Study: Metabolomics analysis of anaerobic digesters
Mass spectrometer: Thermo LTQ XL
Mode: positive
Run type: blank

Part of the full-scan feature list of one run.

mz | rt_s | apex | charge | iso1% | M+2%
370.331 | 728 | 8.0e3 | - | - | -
309.098 | 729 | 2.2e4 | - | - | -
324.061 | 729 | 2.1e4 | - | - | -
241.049 | 729 | 1.2e4 | - | - | -
382.028 | 729 | 1.0e4 | - | - | -
324.239 | 729 | 6.9e3 | - | - | -
64.015 | 730 | 2.4e5 | - | - | -
326.067 | 730 | 1.2e5 | - | - | -
176.139 | 730 | 2.9e4 | - | - | -
302.305 | 730 | 8.6e3 | - | - | -
286.095 | 731 | 2.0e4 | - | - | -
286.136 | 731 | 1.4e4 | - | - | -
66.148 | 731 | 9.7e3 | - | - | -
117.113 | 731 | 7.2e3 | - | - | -
288.117 | 732 | 4.2e4 | - | - | -
166.112 | 732 | 1.5e4 | - | - | -
286.087 | 732 | 9.1e3 | - | - | -
222.005 | 732 | 8.7e3 | - | - | -
98.975 | 732 | 8.1e3 | - | - | -
60.057 | 733 | 6.0e3 | - | - | -
266.157 | 734 | 9.5e3 | - | - | -
124.094 | 735 | 2.1e4 | - | - | -
286.146 | 736 | 9.7e3 | - | - | -
193.141 | 736 | 8.1e3 | - | - | -
345.170 | 736 | 2.9e4 | - | - | -
286.091 | 736 | 1.6e4 | - | - | -
286.135 | 736 | 1.3e4 | - | - | -
399.999 | 736 | 1.2e4 | - | - | -
256.964 | 736 | 7.6e3 | - | - | -
268.103 | 737 | 4.7e4 | - | - | -
324.079 | 737 | 2.2e4 | - | - | -
60.043 | 737 | 8.1e3 | - | - | -
182.031 | 738 | 9.4e3 | - | - | -
194.488 | 738 | 8.8e3 | - | - | -
158.985 | 738 | 7.6e3 | - | - | -
199.180 | 738 | 7.2e3 | - | - | -
364.091 | 739 | 5.3e4 | - | - | -
610.179 | 739 | 1.8e4 | - | - | -
328.064 | 739 | 1.2e4 | - | - | -
61.047 | 739 | 8.8e3 | - | - | -
165.109 | 740 | 2.3e5 | - | - | -
326.067 | 740 | 1.1e5 | - | - | -
398.002 | 740 | 2.4e4 | - | - | -
268.092 | 740 | 1.1e4 | - | - | -
105.042 | 740 | 1.1e4 | - | - | -
164.122 | 740 | 9.5e3 | - | - | -
286.106 | 741 | 5.4e4 | - | - | -
466.622 | 743 | 2.7e4 | - | - | -
112.895 | 743 | 2.7e4 | - | - | -
286.129 | 743 | 2.1e4 | - | - | -
287.121 | 743 | 1.6e4 | - | - | -
419.276 | 743 | 1.0e4 | - | - | -
243.287 | 743 | 1.0e4 | - | - | -
123.091 | 744 | 2.7e5 | - | - | -
165.109 | 744 | 2.6e5 | - | - | -
212.086 | 744 | 3.6e4 | - | - | -
204.141 | 744 | 2.7e4 | - | - | -
297.991 | 744 | 1.3e4 | - | - | -
278.955 | 744 | 7.2e3 | - | - | -
139.990 | 744 | 5.1e3 | - | - | -
289.112 | 744 | 2.7e4 | - | - | -
166.116 | 744 | 8.8e3 | - | - | -
263.178 | 744 | 7.1e3 | - | - | -
60.063 | 745 | 2.5e4 | - | - | -
198.950 | 745 | 8.7e3 | - | - | -
214.083 | 746 | 1.4e4 | - | - | -
268.097 | 747 | 4.0e4 | 1 | 24 | 31
114.091 | 747 | 1.7e4 | - | - | -
286.044 | 747 | 1.5e4 | - | - | -
286.183 | 747 | 1.4e4 | - | - | -
327.070 | 747 | 1.4e4 | - | - | -
98.975 | 747 | 1.3e4 | - | - | -
290.106 | 747 | 1.0e4 | - | - | -
321.130 | 747 | 9.3e3 | - | - | -
104.992 | 747 | 9.0e3 | - | - | -
365.092 | 747 | 7.6e3 | - | - | -
436.254 | 747 | 7.0e3 | - | - | -
455.346 | 748 | 1.1e4 | - | - | -
309.098 | 749 | 1.9e4 | - | - | -
158.153 | 749 | 8.9e3 | - | - | -
146.099 | 750 | 9.4e3 | - | - | -
286.084 | 752 | 8.3e3 | - | - | -
286.143 | 752 | 7.7e3 | - | - | -
567.328 | 752 | 7.6e3 | - | - | -
123.091 | 752 | 3.5e5 | - | - | -
88.075 | 752 | 1.7e5 | - | - | -
140.001 | 752 | 9.4e4 | - | - | -
164.140 | 752 | 1.7e4 | - | - | -
286.094 | 752 | 1.3e4 | - | - | -
207.159 | 752 | 1.2e4 | - | - | -
198.185 | 753 | 2.3e4 | - | - | -
286.090 | 753 | 1.2e4 | - | - | -
61.047 | 753 | 1.1e4 | - | - | -
130.058 | 753 | 6.9e3 | - | - | -
164.123 | 754 | 9.8e3 | - | - | -
459.138 | 754 | 5.4e3 | - | - | -
241.528 | 754 | 5.4e3 | - | - | -
164.113 | 755 | 6.7e4 | - | - | -
274.237 | 755 | 6.7e3 | - | - | -
324.060 | 756 | 1.6e4 | - | - | -
